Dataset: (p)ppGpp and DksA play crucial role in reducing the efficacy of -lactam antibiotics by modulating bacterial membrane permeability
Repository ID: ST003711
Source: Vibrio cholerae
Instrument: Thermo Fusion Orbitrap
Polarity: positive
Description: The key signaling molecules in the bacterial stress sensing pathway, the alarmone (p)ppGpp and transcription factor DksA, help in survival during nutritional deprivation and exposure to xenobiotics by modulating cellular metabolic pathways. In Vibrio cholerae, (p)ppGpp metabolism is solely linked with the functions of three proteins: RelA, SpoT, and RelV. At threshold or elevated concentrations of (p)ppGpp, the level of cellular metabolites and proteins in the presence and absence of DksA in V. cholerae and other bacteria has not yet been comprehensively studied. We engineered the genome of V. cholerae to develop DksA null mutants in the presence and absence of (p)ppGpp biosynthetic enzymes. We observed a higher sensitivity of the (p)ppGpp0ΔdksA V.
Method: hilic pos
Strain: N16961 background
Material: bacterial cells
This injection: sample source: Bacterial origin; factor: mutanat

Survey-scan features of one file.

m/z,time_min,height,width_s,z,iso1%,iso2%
286.887,7.53,5.7e3,9,-,-,-
266.866,7.56,5.5e4,12,-,-,-
324.824,7.56,3.2e4,14,-,-,-
202.886,7.56,2.0e4,14,-,-,-
306.858,7.56,2.0e4,11,-,-,-
260.845,7.56,1.9e4,12,-,-,-
138.938,7.56,1.8e4,41,-,-,-
350.848,7.56,1.7e4,11,-,-,-
300.837,7.56,1.5e4,12,-,-,-
244.876,7.56,1.2e4,9,-,-,-
364.817,7.56,1.1e4,7,-,-,-
302.834,7.56,1.1e4,11,-,-,-
320.801,7.56,1.0e4,9,-,-,-
382.783,7.56,1.0e4,11,-,-,-
268.864,7.56,9.4e3,12,-,-,-
470.807,7.56,9.4e3,9,-,-,-
532.807,7.56,9.3e3,7,-,-,-
528.766,7.56,9.0e3,9,-,-,-
276.253,7.56,8.8e3,23,-,-,-
408.807,7.56,8.8e3,9,-,-,-
384.780,7.56,8.7e3,11,-,-,-
340.856,7.56,7.8e3,18,-,-,-
202.892,7.56,7.5e3,16,-,-,-
328.866,7.56,7.5e3,11,-,-,-
368.806,7.56,6.7e3,7,-,-,-
386.825,7.56,6.4e3,14,-,-,-
196.870,7.56,6.2e3,9,-,-,-
315.212,7.56,5.6e3,101,-,-,-
222.889,7.56,5.6e3,12,-,-,-
75.055,7.56,5.2e3,16,-,-,-
258.853,7.59,3.3e4,18,-,-,-
316.811,7.59,1.6e4,18,-,-,-
326.822,7.59,1.3e4,11,-,-,-
394.290,7.59,1.3e4,167,-,-,-
234.891,7.59,1.1e4,34,-,-,-
302.842,7.59,9.8e3,16,-,-,-
366.822,7.59,9.7e3,18,-,-,-
318.808,7.59,9.7e3,20,-,-,-
278.956,7.59,8.9e3,53,-,-,-
263.249,7.59,8.6e3,32,-,-,-
194.873,7.59,7.6e3,27,-,-,-
570.763,7.59,7.5e3,7,-,-,-
318.803,7.59,6.9e3,12,-,-,-
424.781,7.59,6.2e3,18,-,-,-
220.914,7.59,6.1e3,14,-,-,-
506.784,7.59,5.7e3,11,-,-,-
300.863,7.62,1.8e4,20,-,-,-
358.980,7.62,1.5e4,191,-,-,-
334.777,7.62,1.2e4,14,-,-,-
342.796,7.62,1.1e4,12,-,-,-
238.863,7.62,1.1e4,20,-,-,-
278.816,7.62,1.1e4,23,-,-,-
398.757,7.62,1.0e4,18,-,-,-
380.791,7.62,9.5e3,12,-,-,-
336.774,7.62,9.4e3,18,-,-,-
200.894,7.65,3.4e4,21,-,-,-
340.798,7.65,2.1e4,30,-,-,-
276.819,7.65,1.9e4,27,-,-,-
127.123,7.65,1.5e4,39,-,-,-
138.066,7.65,1.1e4,101,-,-,-
260.850,7.65,9.5e3,21,-,-,-
297.058,7.65,9.2e3,99,-,-,-
364.843,7.65,8.1e3,25,-,-,-
298.871,7.65,6.8e3,27,-,-,-
302.861,7.65,5.8e3,16,-,-,-
376.775,7.65,5.7e3,25,-,-,-
402.799,7.65,5.6e3,7,-,-,-
180.904,7.67,3.4e4,28,-,-,-
282.840,7.67,2.8e4,21,-,-,-
111.055,7.67,1.8e4,66,-,-,-
131.118,7.67,1.6e4,64,-,-,-
322.832,7.67,8.9e3,23,-,-,-
195.122,7.67,8.5e3,23,-,-,-
416.215,7.67,8.3e3,151,-,-,-
400.754,7.67,8.3e3,16,-,-,-
247.165,7.67,7.8e3,23,-,-,-
453.168,7.67,7.7e3,39,-,-,-
221.138,7.67,6.2e3,44,-,-,-
586.738,7.67,5.6e3,14,-,-,-
418.773,7.67,5.6e3,46,-,-,-
393.286,7.70,5.6e4,279,-,-,-
96.922,7.70,2.7e4,69,-,-,-
158.922,7.70,2.3e4,60,-,-,-
274.827,7.70,2.1e4,43,-,-,-
174.160,7.70,2.0e4,83,-,-,-
332.785,7.70,1.4e4,32,-,-,-
374.796,7.70,1.0e4,21,-,-,-
98.919,7.70,1.0e4,48,-,-,-
278.064,7.70,6.6e3,67,-,-,-
289.141,7.70,6.5e3,252,-,-,-
414.731,7.70,6.4e3,39,-,-,-
560.714,7.70,5.5e3,23,-,-,-
440.755,7.70,5.4e3,12,-,-,-
248.186,7.70,5.3e3,7,-,-,-
162.900,7.73,3.0e4,46,-,-,-
156.077,7.73,2.5e4,78,-,-,-
218.860,7.73,1.8e4,35,-,-,-
356.772,7.73,1.5e4,41,-,-,-
254.837,7.73,1.3e4,37,-,-,-
316.837,7.73,1.3e4,44,-,-,-
399.145,7.73,1.1e4,16,-,-,-
320.975,7.73,7.7e3,41,-,-,-
270.803,7.73,6.5e3,27,-,-,-
548.782,7.73,6.0e3,12,-,-,-
268.805,7.73,5.9e3,46,-,-,-
354.746,7.73,5.6e3,37,-,-,-
278.881,7.73,5.2e3,27,-,-,-
376.793,7.73,5.2e3,21,-,-,-
203.223,7.76,4.8e4,502,-,-,-
334.782,7.76,1.1e4,32,-,-,-
152.888,7.76,9.7e3,113,-,-,-
358.770,7.76,9.5e3,27,-,-,-
276.824,7.76,9.2e3,41,-,-,-
400.941,7.76,8.3e3,73,-,-,-
416.728,7.76,6.7e3,34,-,-,-
382.796,7.76,6.4e3,39,-,-,-
576.688,7.76,6.4e3,25,-,-,-
218.866,7.76,5.6e3,60,-,-,-
512.708,7.76,5.4e3,43,-,-,-
602.711,7.76,5.4e3,16,-,-,-
215.223,7.79,2.6e4,240,-,-,-
292.793,7.79,2.0e4,51,-,-,-
298.814,7.79,1.5e4,151,-,-,-
348.759,7.79,1.1e4,41,-,-,-
261.037,7.79,9.9e3,44,-,-,-
108.056,7.79,9.1e3,69,-,-,-
426.681,7.79,7.0e3,55,-,-,-
314.792,7.79,6.8e3,23,-,-,-
318.816,7.79,6.5e3,34,-,-,-
372.319,7.79,5.7e3,43,-,-,-
476.731,7.79,5.7e3,30,-,-,-
514.705,7.79,5.7e3,25,-,-,-
235.190,7.79,5.4e3,32,-,-,-
141.139,7.82,2.0e4,16,-,-,-
352.748,7.82,1.1e4,32,-,-,-
210.847,7.82,7.6e3,59,-,-,-
312.795,7.82,7.4e3,27,-,-,-
330.766,7.82,7.1e3,51,-,-,-
256.834,7.82,5.8e3,34,-,-,-
212.844,7.82,5.8e3,34,-,-,-
478.729,7.82,5.3e3,14,-,-,-
136.062,7.85,4.6e4,715,-,-,-
415.212,7.85,2.6e4,131,-,-,-
132.102,7.85,1.7e4,248,-,-,-
473.265,7.85,1.1e4,82,-,-,-
433.242,7.85,1.1e4,87,-,-,-
376.260,7.85,1.0e4,41,-,-,-
198.876,7.85,7.4e3,34,-,-,-
86.097,7.85,6.2e3,286,-,-,-
350.751,7.88,1.0e4,37,-,-,-
284.779,7.88,1.0e4,66,-,-,-
564.755,7.88,6.7e3,21,-,-,-
394.746,7.88,6.1e3,20,-,-,-
113.071,7.88,5.6e3,25,-,-,-
492.705,7.88,5.5e3,51,-,-,-
196.878,7.91,4.1e4,103,-,-,-
112.051,7.91,1.5e4,122,-,-,-
294.790,7.91,1.4e4,55,-,-,-
392.749,7.91,6.1e3,74,-,-,-
432.238,7.94,4.2e4,168,-,-,-
216.868,7.94,2.0e4,133,-,-,-
234.834,7.94,1.7e4,280,-,-,-
366.725,7.94,1.2e4,53,-,-,-
332.811,7.94,9.1e3,165,-,-,-
298.993,7.94,8.4e3,122,-,-,-
390.770,7.94,6.7e3,64,-,-,-
468.679,7.94,6.3e3,37,-,-,-
114.066,7.94,5.4e3,39,-,-,-
262.978,7.94,5.2e3,16,-,-,-
148.060,7.97,1.4e4,108,-,-,-
286.777,7.97,1.1e4,85,-,-,-
350.757,7.97,8.6e3,57,-,-,-
370.720,7.97,7.6e3,44,-,-,-
268.104,7.97,6.4e3,35,-,-,-
116.053,7.97,6.2e3,126,-,-,-
554.706,7.97,5.8e3,46,-,-,-
260.858,7.97,5.5e3,12,-,-,-
368.722,8.00,1.3e4,57,-,-,-
226.821,8.03,1.8e4,259,-,-,-
270.810,8.03,1.5e4,113,-,-,-
90.055,8.03,1.2e4,184,-,-,-
328.769,8.03,8.8e3,50,-,-,-
360.709,8.03,6.1e3,48,-,-,-
392.767,8.03,5.9e3,28,-,-,-
228.813,8.03,5.7e3,16,-,-,-
550.664,8.03,5.1e3,28,-,-,-
89.107,8.06,6.6e4,147,-,-,-
133.134,8.06,1.9e4,16,-,-,-
360.978,8.06,6.9e3,83,-,-,-
272.808,8.09,8.2e3,119,-,-,-
243.027,8.09,6.8e3,82,-,-,-
466.682,8.09,5.6e3,64,-,-,-
194.118,8.12,4.1e4,248,-,-,-
236.831,8.12,6.6e3,119,-,-,-
484.254,8.12,6.6e3,190,-,-,-
378.675,8.12,5.7e3,181,-,-,-
584.609,8.12,5.3e3,18,-,-,-
544.656,8.15,5.9e3,16,-,-,-
294.855,8.15,5.5e3,62,-,-,-
290.800,8.18,1.8e4,330,-,-,-
274.246,8.18,7.2e3,71,-,-,-
442.655,8.18,7.0e3,136,-,-,-
530.679,8.21,6.4e3,73,-,-,-
596.703,8.21,5.3e3,25,-,-,-
263.249,8.24,8.4e3,18,-,-,-
176.894,8.24,7.1e3,135,-,-,-
312.761,8.24,5.8e3,48,-,-,-
200.184,8.27,5.7e3,71,-,-,-
344.743,8.30,1.1e4,119,-,-,-
113.071,8.30,7.7e3,213,-,-,-
406.743,8.30,6.8e3,105,-,-,-
434.747,8.30,6.4e3,161,-,-,-
308.784,8.32,6.4e3,105,-,-,-
334.790,8.35,8.6e3,220,-,-,-
416.915,8.35,8.1e3,101,-,-,-
145.134,8.35,6.7e3,27,-,-,-
404.699,8.35,6.6e3,51,-,-,-
380.672,8.35,5.3e3,18,-,-,-
116.071,8.38,2.4e4,23,-,-,-
242.284,8.38,7.9e3,204,-,-,-
392.767,8.38,6.1e3,9,-,-,-
179.128,8.38,5.5e3,32,-,-,-
348.785,8.38,5.3e3,27,-,-,-
133.097,8.41,2.7e4,12,-,-,-
74.060,8.41,2.5e4,399,-,-,-
115.087,8.41,1.3e4,32,-,-,-
346.740,8.41,1.0e4,82,-,-,-
204.226,8.41,7.0e3,156,-,-,-
418.676,8.41,6.5e3,106,-,-,-
84.045,8.41,5.4e3,46,-,-,-
81.070,8.41,5.3e3,64,-,-,-
195.123,8.44,8.2e3,55,-,-,-
302.746,8.44,7.2e3,145,-,-,-
438.897,8.44,5.4e3,39,-,-,-
108.081,8.44,5.3e3,27,-,-,-
85.076,8.47,5.4e3,37,-,-,-
296.957,8.50,1.5e4,9,-,-,-
280.983,8.50,1.4e4,12,-,-,-
207.051,8.50,8.0e3,9,-,-,-
370.890,8.50,5.5e3,7,-,-,-
130.086,8.53,6.0e4,12,1,8,-
102.091,8.53,4.8e4,18,-,-,-
118.086,8.53,2.0e4,751,-,-,-
99.092,8.53,1.6e4,14,-,-,-
128.071,8.53,1.5e4,14,-,-,-
100.076,8.53,1.2e4,51,-,-,-
354.916,8.53,9.0e3,11,-,-,-
222.112,8.53,7.7e3,179,-,-,-
129.102,8.53,7.7e3,21,-,-,-
356.913,8.53,7.2e3,16,-,-,-
282.981,8.53,6.7e3,7,-,-,-
144.102,8.53,6.3e3,78,-,-,-
188.128,8.53,5.2e3,167,-,-,-
84.081,8.56,3.5e4,18,-,-,-
174.896,8.56,3.2e4,184,-,-,-
336.949,8.56,9.4e3,87,-,-,-
306.787,8.56,7.5e3,80,-,-,-
189.160,8.56,7.2e3,14,-,-,-
298.955,8.56,5.9e3,12,-,-,-
70.065,8.59,1.2e4,27,-,-,-
213.075,8.59,9.3e3,14,-,-,-
130.098,8.62,6.4e4,14,1,8,-
127.098,8.62,3.1e4,14,-,-,-
137.046,8.62,1.4e4,279,-,-,-
112.087,8.62,1.1e4,14,-,-,-
394.347,8.62,7.0e3,35,-,-,-
146.092,8.62,5.3e3,14,-,-,-
191.139,8.65,1.2e4,14,-,-,-
232.166,8.65,7.7e3,7,-,-,-
546.653,8.65,7.4e3,254,-,-,-
251.981,8.65,5.6e3,202,-,-,-
408.741,8.65,5.6e3,170,-,-,-
83.061,8.68,1.1e4,207,-,-,-
366.731,8.68,7.4e3,309,-,-,-
332.785,8.68,5.2e3,28,-,-,-
125.107,8.74,6.3e3,513,-,-,-
322.761,8.74,5.3e3,151,-,-,-
386.694,8.77,9.2e3,152,-,-,-
214.850,8.77,9.0e3,149,-,-,-
195.123,8.77,8.3e3,21,-,-,-
380.707,8.77,6.1e3,23,-,-,-
115.050,8.77,5.5e3,321,-,-,-
382.699,8.80,1.1e4,316,-,-,-
175.133,8.83,1.2e4,28,-,-,-
570.680,8.83,6.0e3,229,-,-,-
209.154,8.86,6.5e3,101,-,-,-
140.115,8.89,5.3e3,39,-,-,-
611.185,8.89,5.3e3,151,-,-,-
265.207,8.95,5.2e3,74,-,-,-
308.767,8.97,1.9e4,333,-,-,-
212.852,9.00,3.8e4,252,-,-,-
276.253,9.00,1.0e4,94,-,-,-
203.081,9.00,8.8e3,11,-,-,-
310.764,9.03,1.6e4,300,-,-,-
408.723,9.06,8.3e3,252,-,-,-
508.679,9.06,5.6e3,185,-,-,-
137.107,9.06,5.3e3,87,-,-,-
336.788,9.06,5.1e3,41,-,-,-
195.123,9.09,8.9e3,23,-,-,-
286.784,9.12,1.3e4,238,-,-,-
203.086,9.12,1.1e4,11,-,-,-
384.696,9.15,1.4e4,348,-,-,-
199.206,9.15,1.3e4,229,-,-,-
297.229,9.15,8.0e3,14,-,-,-
392.652,9.18,5.4e3,64,-,-,-
558.586,9.18,5.3e3,69,-,-,-
266.839,9.18,5.2e3,66,-,-,-
263.249,9.24,1.1e4,142,-,-,-
94.930,9.27,5.9e4,128,-,-,-
288.225,9.27,6.3e3,74,-,-,-
468.582,9.33,6.5e3,133,-,-,-
410.720,9.39,7.4e3,161,-,-,-
484.653,9.39,6.6e3,280,-,-,-
510.677,9.39,5.7e3,133,-,-,-
351.330,9.39,5.5e3,153,-,-,-
362.714,9.42,9.0e3,213,-,-,-
127.087,9.42,5.2e3,64,-,-,-
398.673,9.45,1.2e4,254,-,-,-
520.629,9.45,5.5e3,220,-,-,-
199.180,9.51,3.2e4,520,-,-,-
184.144,9.51,8.8e3,101,-,-,-
544.656,9.51,5.1e3,30,-,-,-
195.123,9.54,9.5e3,18,-,-,-
304.748,9.54,8.0e3,227,-,-,-
124.024,9.54,7.9e3,53,-,-,-
165.051,9.57,2.9e4,650,-,-,-
608.635,9.57,5.2e3,55,-,-,-
175.133,9.60,1.2e4,162,-,-,-
306.264,9.60,6.2e3,122,-,-,-
450.721,9.65,6.3e3,160,-,-,-
177.007,9.65,5.2e3,92,-,-,-
186.160,9.68,1.3e4,131,-,-,-
360.717,9.68,9.2e3,236,-,-,-
420.673,9.68,7.0e3,167,-,-,-
200.184,9.71,5.5e3,211,-,-,-
123.055,9.77,2.7e4,204,-,-,-
292.798,9.77,1.0e4,156,-,-,-
388.720,9.80,6.4e3,428,-,-,-
221.154,9.80,5.3e3,18,-,-,-
328.736,9.83,6.8e3,291,-,-,-
125.096,9.83,5.3e3,44,-,-,-
195.123,9.89,9.8e3,21,-,-,-
276.253,9.95,1.0e4,48,-,-,-
288.782,9.95,8.1e3,152,-,-,-
482.655,9.95,5.8e3,124,-,-,-
272.808,9.95,5.7e3,14,-,-,-
188.176,10.07,1.2e4,103,-,-,-
114.066,10.07,5.5e3,144,-,-,-
200.128,10.10,5.8e3,177,-,-,-
390.660,10.13,5.2e3,233,-,-,-
289.237,10.22,8.8e3,27,-,-,-
269.248,10.25,7.3e3,78,-,-,-
572.677,10.25,6.0e3,191,-,-,-
127.087,10.25,5.5e3,48,-,-,-
421.322,10.25,5.2e3,53,-,-,-
235.190,10.27,5.6e3,275,-,-,-
195.123,10.30,9.3e3,30,-,-,-
584.609,10.30,7.4e3,197,-,-,-
117.139,10.30,6.9e3,62,-,-,-
436.647,10.30,5.9e3,369,-,-,-
104.079,10.30,5.3e3,257,-,-,-
252.805,10.36,9.1e3,96,-,-,-
266.839,10.36,5.6e3,46,-,-,-
223.097,10.39,5.2e3,50,-,-,-
418.676,10.42,5.1e3,39,-,-,-
250.808,10.48,2.0e4,476,-,-,-
372.746,10.48,1.0e4,206,-,-,-
324.711,10.48,5.4e3,123,-,-,-
372.319,10.54,6.2e3,351,-,-,-
544.656,10.54,5.5e3,69,-,-,-
178.873,10.60,4.1e4,797,-,-,-
402.668,10.60,8.5e3,263,-,-,-
309.247,10.63,7.7e3,137,-,-,-
374.686,10.63,7.0e3,279,-,-,-
442.655,10.63,5.9e3,34,-,-,-
246.790,10.63,5.9e3,119,-,-,-
611.184,10.69,5.3e3,14,-,-,-
158.173,10.75,1.7e4,39,-,-,-
195.123,10.78,8.0e3,11,-,-,-
176.093,10.78,6.8e3,213,-,-,-
484.556,10.78,6.3e3,456,-,-,-
392.652,10.81,5.4e3,69,-,-,-
174.113,10.87,5.5e3,18,-,-,-
350.757,10.87,5.1e3,48,-,-,-
312.762,10.95,6.4e3,296,-,-,-
276.253,11.01,7.8e3,36,-,-,-
534.703,11.01,5.3e3,46,-,-,-
300.812,11.04,5.2e3,91,-,-,-
684.566,11.10,5.3e3,30,-,-,-
544.512,11.10,5.1e3,48,-,-,-
122.081,11.13,5.9e4,328,-,-,-
306.774,11.13,1.5e4,335,-,-,-
400.671,11.13,1.4e4,357,-,-,-
364.733,11.13,9.9e3,94,-,-,-
374.744,11.13,7.4e3,311,-,-,-
470.579,11.16,7.7e3,59,-,-,-
355.012,11.16,5.9e3,41,-,-,-
558.585,11.16,5.7e3,80,-,-,-
280.276,11.16,5.2e3,44,-,-,-
99.081,11.19,8.4e3,227,-,-,-
